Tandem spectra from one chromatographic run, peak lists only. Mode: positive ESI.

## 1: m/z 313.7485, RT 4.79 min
strong (>30%): 142.085 114.090 213.160
medium (5-30%): 188.176 185.165 313.752 220.168 301.260 150.129 214.163 227.175 143.089 171.150 196.133 115.093
weak (<5%): 189.179 186.167 120.079 302.264 100.074 241.154 305.238 197.137 112.085 128.069 159.092 116.070 188.071

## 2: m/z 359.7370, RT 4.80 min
strong (>30%): 359.740
medium (5-30%): 286.206 286.707 120.080
weak (<5%): 230.166 126.101 134.026 256.213 112.085 166.086 330.216 239.187 301.236 253.166 351.226 284.205 115.086 330.715 140.081 263.204 257.182 287.209 283.225 221.156 197.164 255.184 183.149 279.171 188.151 143.128 194.166 121.084 263.703 191.134 130.094 225.169

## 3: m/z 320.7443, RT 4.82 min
strong (>30%): 114.090 185.128 142.086 298.212
medium (5-30%): 157.133 320.747 188.069 185.164 131.049 230.198 115.095 213.160 280.238 130.064 120.081 299.216 128.106 128.070 186.133 133.031 143.090 102.053 112.085 129.102 130.096 159.094 215.105 133.060 141.113 213.122
weak (<5%): 103.053 107.049 126.102 146.060 286.211 121.082

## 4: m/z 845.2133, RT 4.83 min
strong (>30%): 348.070 136.061
medium (5-30%): 349.073 540.034
weak (<5%): 137.063 845.214 410.026 97.027 232.083 633.209 350.075 126.054

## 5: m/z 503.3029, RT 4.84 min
strong (>30%): 133.085 211.144 136.061 183.152 177.112
medium (5-30%): 195.123 128.106 392.220 379.245 126.055 270.177 325.228 286.205 237.123 217.135 120.080 213.159 167.093 129.101 97.027 500.249 156.101 104.051 272.121 271.178 420.670 171.113 227.139 144.065 406.254 450.708 253.166 340.085 499.270 99.091 110.059

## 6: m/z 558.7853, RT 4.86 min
strong (>30%): 558.788 485.256
medium (5-30%): 485.756 120.080 136.073 446.201 379.244 155.081 329.148 348.070 556.337 211.144 555.348 486.257 268.165 183.149
weak (<5%): 543.300 326.243 555.247 217.132 339.239 284.159 555.295 245.127 302.150 229.155 175.119 284.136 367.236 209.092 379.746 199.105 480.318 544.304 97.027 415.256

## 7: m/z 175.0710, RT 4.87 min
strong (>30%): 128.061 129.070 155.060
medium (5-30%): 117.068 127.053 115.053 145.072 130.063 157.063 121.076 151.004 154.005 116.975 102.044 138.066 132.939 158.070 131.086 132.044 136.099 96.081 96.068 99.055 101.004 103.053 97.994 118.076 100.933 167.075 135.926 148.038 159.923 165.070 107.048 116.056 117.038

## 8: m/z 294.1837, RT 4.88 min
strong (>30%): 253.166 188.071 159.092 270.192 130.064
medium (5-30%): 225.171 185.103 112.086 205.097 271.183 146.060 288.203 254.168 157.108 189.074 170.060 115.086 211.144 183.149 132.080 242.198 140.081 144.080 118.064
weak (<5%): 160.095 138.065 194.117 143.081 129.069 142.064 226.173 294.188 131.068 97.075 206.100 147.063

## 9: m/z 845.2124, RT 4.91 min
strong (>30%): 348.070 136.061
medium (5-30%): 349.073 540.035
weak (<5%): 845.215 410.026 137.062 97.027 350.075 633.210 232.082 126.054 541.037

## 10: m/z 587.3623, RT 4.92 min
strong (>30%): 585.289 587.365
medium (5-30%): 253.166 133.086 99.043 156.101 401.286 183.148 111.043 185.103 270.193 334.763 136.059 128.106 155.072 126.053 197.129 211.146 318.183 159.092 177.112 426.252 142.084 583.295 115.085 225.171
weak (<5%): 125.061 272.177 310.218 379.239 374.206 341.164 127.085 169.135 279.134 97.025

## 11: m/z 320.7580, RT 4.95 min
strong (>30%): 114.091 142.086 100.111 188.176 213.160 227.176
medium (5-30%): 156.101 128.106 320.760 185.164 204.124 199.181 259.059 232.133 250.143 136.061 148.061 150.129 133.060 301.259 143.090 151.039 315.274 157.136 210.147 167.106 115.094 171.150 196.133 120.080
weak (<5%): 288.160 104.051 159.090 215.108 241.192 159.044

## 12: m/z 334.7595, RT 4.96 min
strong (>30%): 114.090 142.086 213.161 326.245 185.165
medium (5-30%): 230.197 334.763 327.248 115.093 143.089 214.164
weak (<5%): 131.128 100.074 186.168 188.176 196.133 227.175 240.182 231.200 241.155 294.228 301.260 229.188

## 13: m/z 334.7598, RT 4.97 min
strong (>30%): 114.090 142.086 213.160 326.245 185.165
medium (5-30%): 334.763 230.197 327.248 143.089 115.094 214.164
weak (<5%): 131.128 186.168 100.074 188.176 196.134 227.176 231.200 240.181 241.154 301.260 294.229 229.188

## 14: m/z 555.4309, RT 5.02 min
strong (>30%): 150.056 251.141 213.160 104.050 555.435 128.106 183.148 379.239 270.182 326.242 142.085 247.111 211.142 156.103 114.090 229.152 237.122 129.104 334.765 169.135 250.148 327.136 129.069 210.110 136.079 177.034 291.174 459.263 343.281 197.126
medium (5-30%): 157.065 158.070 394.161 120.079 166.087 192.013

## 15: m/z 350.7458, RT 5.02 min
strong (>30%): 114.090 142.086 185.165 213.159 118.068 326.244 100.111 343.281 120.080
medium (5-30%): 350.749 262.172 134.027 291.193 245.137 169.133 227.175 143.089 217.135 188.072 326.206 156.102 174.060 311.051 128.108 110.069 100.074 115.093 129.102 159.091 186.168 104.051 220.148 348.172 167.006 98.059 268.993

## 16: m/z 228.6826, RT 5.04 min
strong (>30%): 155.068 181.097 121.029 107.048 125.068
medium (5-30%): 117.066 103.052 133.034 165.003 128.937 110.095 225.089 134.096 136.972 128.108 106.066 112.037 184.049 158.065 120.079 113.907 184.100 203.152 110.020 145.928 168.102 186.102 186.952 99.007 143.126 124.966 225.031 152.060 163.971 203.082 123.028

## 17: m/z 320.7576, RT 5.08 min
strong (>30%): 114.090 142.085 100.110 318.165 213.161 185.165
medium (5-30%): 227.175 188.175 320.761 294.866 202.193 128.105 159.092 196.134 318.667 156.102 188.070 311.855 150.129 214.166 152.946 295.198 210.150 112.085 143.088 126.101 162.974 115.094 203.194 286.204 120.079 132.081 315.273 130.066 175.120
weak (<5%): 232.838

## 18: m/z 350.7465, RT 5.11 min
strong (>30%): 118.068 343.281 142.086
medium (5-30%): 217.137 114.090 350.749 213.161 245.131 344.284 173.042 230.197 185.165
weak (<5%): 326.246 120.064 119.071 218.142 100.074 131.129 327.249 219.133 196.132 326.748 104.051 100.113 174.055 143.088 246.135 337.151 231.201 120.077 155.087 115.093

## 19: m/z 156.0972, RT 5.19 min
strong (>30%): 128.062 115.054
medium (5-30%): 109.011 106.990 122.030 127.056 107.989 143.069 103.056 102.044 105.042 118.015 98.009 114.125 153.071 137.045 140.063 110.060 111.088 98.064 130.065 131.116 117.068 152.965 104.057 120.999 126.946 140.994 137.982 96.934
weak (<5%): 140.002 116.976 100.941 116.930

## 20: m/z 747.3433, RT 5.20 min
strong (>30%): 443.202
medium (5-30%): 743.392 444.205 268.154 425.191 250.143 232.133 742.388 407.181 443.149 215.108 327.133
weak (<5%): 744.393 251.147 134.028 445.213 237.125 446.223 408.164 104.050 390.156 745.399 176.053 233.133 414.204 441.310 444.151 177.054 426.194 205.122 133.064 447.230 269.158 175.072 176.075 389.165

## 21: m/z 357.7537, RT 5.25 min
strong (>30%): 134.026 100.111 114.090 118.067 142.085 133.085
medium (5-30%): 185.165 128.106 213.160 144.077 99.043 357.757 122.064 227.176 343.281 111.043 199.180 161.041 100.050 156.102 262.171 177.113 340.261 245.134 155.069 131.069 128.061 326.245 174.058 101.113 129.053 102.067 100.074 230.198 166.000 169.135

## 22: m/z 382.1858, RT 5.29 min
strong (>30%): 379.246 382.189 341.771 379.746 357.298 286.205 342.271 134.026
medium (5-30%): 114.090 343.281 159.092 326.244 142.086 213.159 100.110 133.086 188.070 380.138 185.165 380.246 144.077 358.299 248.125 136.974 291.199 286.708 112.087 205.097 340.259 380.182 177.114 111.044 99.043 230.165 327.245 230.958

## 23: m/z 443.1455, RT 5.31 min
strong (>30%): 161.107 136.061 266.139 248.128 232.135 250.144 441.186 215.107 156.101
medium (5-30%): 169.133 128.106 165.054 126.055 144.066 249.112 197.128 159.045 328.224 175.038 149.059 387.238 211.144 231.103 268.154 167.034 233.118 423.178 173.107 120.080 158.045 406.150 97.027 227.139 177.055 267.143 96.043

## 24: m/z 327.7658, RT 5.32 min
strong (>30%): 100.111 142.085 114.090
medium (5-30%): 128.106 156.101 173.042 202.192 129.069 227.175 327.768 326.243 134.026 101.114 213.161 188.070 133.065 159.044 315.276 159.093 185.165 199.183 324.228 120.080 170.061
weak (<5%): 241.189 143.089 112.084 130.067 167.008 157.063 215.106 210.150 286.204 129.110 126.100 115.093

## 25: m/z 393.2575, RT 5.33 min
strong (>30%): 393.261
medium (5-30%): 245.165 136.061 133.085 159.091 216.102 99.043
weak (<5%): 300.204 111.043 246.167 233.128 144.077 166.088 126.102 237.123 347.168 177.113 348.070 230.114 252.126 97.027 128.106 391.194 239.187 266.108 156.101 188.070 208.101 261.132 186.088 349.183 216.027 155.070 363.734 300.703 253.167

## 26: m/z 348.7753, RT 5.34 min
strong (>30%): 100.111 142.085 343.281 114.090
medium (5-30%): 128.107 347.208 227.176 199.180 156.102 230.197 348.779 340.260 213.195 101.114
weak (<5%): 344.286 241.190 133.085 185.164 326.253 213.167 117.069 228.180 177.112 131.129 172.110 143.090 115.093 244.212 127.085 130.086 144.076 188.176 345.288 126.101 341.266 189.135

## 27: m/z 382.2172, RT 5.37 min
strong (>30%): 133.085 144.076 379.245
medium (5-30%): 177.112 99.043 122.063 213.162 286.206 379.748 166.090 111.043 185.164 142.084 326.242 100.050 155.070 188.104 286.707 175.095 114.089 124.079 173.082 131.070 261.133 120.079 125.059 102.066 343.280 100.111 219.123 129.054 188.071 197.108 380.246 348.781 95.049

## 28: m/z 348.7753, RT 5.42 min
strong (>30%): 100.111 114.090 142.085
medium (5-30%): 128.106 348.779 227.176 340.261 343.281 156.101 199.181 213.161 185.165 244.213 326.246 101.114 230.198
weak (<5%): 341.264 344.284 241.190 131.129 200.183 228.178 143.089 213.196 115.094 100.075 157.106 129.109 214.163 211.145 308.196 186.166 210.148 327.249 188.176 255.171

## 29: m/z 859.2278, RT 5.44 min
strong (>30%): 348.070 136.061
medium (5-30%): 349.073 540.035
weak (<5%): 859.229 410.026 137.063 97.027 126.054 232.083 647.225 350.075 541.038

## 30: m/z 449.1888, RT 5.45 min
strong (>30%): 104.052 136.061
medium (5-30%): 128.107 297.126 166.085 107.048 315.033 144.065 201.057 379.246 120.080 149.059 156.101 99.042 126.054 112.086 286.207 305.715 185.165 286.708
weak (<5%): 159.092 133.084 173.061 130.063 114.091 132.084 305.211 100.051 287.036 348.069 159.044 188.069 287.144 111.047 132.101 292.204

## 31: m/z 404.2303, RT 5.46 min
strong (>30%): 133.085 144.077 166.091
medium (5-30%): 177.112 155.069 111.043 122.064 188.104 100.050 129.054 99.043 210.118 219.124 241.135 134.090 401.199 221.139 232.130 102.066 113.058 125.059 131.069 157.065 263.146 173.081 197.110 400.197 195.123 243.122 395.226 153.083 175.097
weak (<5%): 95.047 305.159 170.093 400.248

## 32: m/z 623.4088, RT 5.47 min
strong (>30%): 510.327 211.144 183.149 623.411 421.281 308.197
medium (5-30%): 511.332 413.275 126.054 393.285 534.364 309.199 195.112 212.148 280.202 184.151 203.139 324.227 422.285 512.340 189.135 248.112
weak (<5%): 392.256 421.754 422.252 506.369 167.117 120.080 348.071 136.061 98.058 167.151 232.131 510.422 297.122 606.407

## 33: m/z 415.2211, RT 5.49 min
strong (>30%): 412.062 406.232 134.027 149.023 133.084 406.733 407.237 413.066 159.092
medium (5-30%): 371.160 177.113 407.744 310.978 188.070 413.243 131.068 380.034 99.043 384.728 170.061 384.237 393.208 317.095 404.233 198.124 328.217 379.249 258.160 322.213 405.218 225.100 219.123 205.096 263.147 343.007 116.069

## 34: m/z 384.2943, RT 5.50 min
strong (>30%): 134.026 133.085 102.066
medium (5-30%): 124.080 177.112 155.098 173.042 146.093 165.999 326.244 348.779 111.072
weak (<5%): 213.160 185.165 136.022 142.087 199.126 221.138 100.111 378.731 135.028 349.281 114.090 131.069 148.972 134.090 168.108 291.196 327.248 229.155 175.097 174.044 233.064 278.219 292.204 230.198

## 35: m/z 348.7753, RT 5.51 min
strong (>30%): 100.111
medium (5-30%): 114.090 142.086 348.778 340.260 227.176 128.106 213.160 185.164 156.101 199.180 101.114
weak (<5%): 244.213 343.281 326.243 341.263 143.089 100.075 131.128 115.093 230.198 186.169 214.163 129.108

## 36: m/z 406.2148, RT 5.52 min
strong (>30%): 406.217
medium (5-30%): 133.085 385.244
weak (<5%): 404.206 144.075 403.209 392.235 188.103 385.747 166.090 263.138 210.118 177.113 403.709 315.209 292.206 355.720 134.026 188.072 386.250 159.092 404.705 356.225 265.035 378.245 156.101 379.245 217.133 151.982 398.238 326.244 120.079 235.078 388.219 134.088 395.727

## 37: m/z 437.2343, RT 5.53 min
strong (>30%): 133.085 111.043 136.061 177.112 99.043 252.127 144.076 437.238
medium (5-30%): 435.219 166.090 274.139 230.114 404.252 406.250 348.071 391.195 305.158 208.101 393.209 347.168 188.104 404.755 126.054 129.053 349.183 155.070 134.089 415.184 165.083 125.069 159.092 296.154 287.148 175.097 435.251 318.169

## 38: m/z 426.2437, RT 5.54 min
strong (>30%): 136.061 348.070 133.085 144.065 126.054
medium (5-30%): 177.113 99.043 96.043 111.043 122.064 166.091 284.185 155.070 302.195 131.070 97.027 224.164 219.122 263.149 349.071 134.088 173.082 236.165 241.135 404.252 336.213 175.097 188.103 221.138 129.054 137.062 124.081 100.050 261.134 113.059 155.099

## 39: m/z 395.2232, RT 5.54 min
strong (>30%): 393.243 307.211
medium (5-30%): 300.204 188.071 159.092 213.134 109.075 300.704 205.097 392.252 112.085 253.165 298.223 284.209 196.109 343.247 146.060
weak (<5%): 133.085 307.713 392.752 115.086 168.112 126.102 244.163 129.102 370.728 318.181 166.091 270.192 127.085 144.078 288.203 130.064 379.244 177.111 140.079

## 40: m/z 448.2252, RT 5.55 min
strong (>30%): 448.228
medium (5-30%): 104.052 297.127
weak (<5%): 133.085 437.237 445.218 136.061 166.088 128.107 445.723 126.055 111.043 144.078 252.127 287.146 156.100 177.111 188.071 444.260 437.743 301.683 208.101 186.088 298.130 375.246 445.252 157.063 134.025 274.139 446.234 297.074 379.748 438.245 392.738 144.064 169.085

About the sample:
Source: Photorhabdus or Xenorhabdus
Acquired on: impact
Preparation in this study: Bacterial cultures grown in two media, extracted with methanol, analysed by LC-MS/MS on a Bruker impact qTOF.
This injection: material: bacterial culture extract; extract: methanol; method: Bruker impact qTOF LC-MS/MS
Data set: PhotoXeno Thai screen
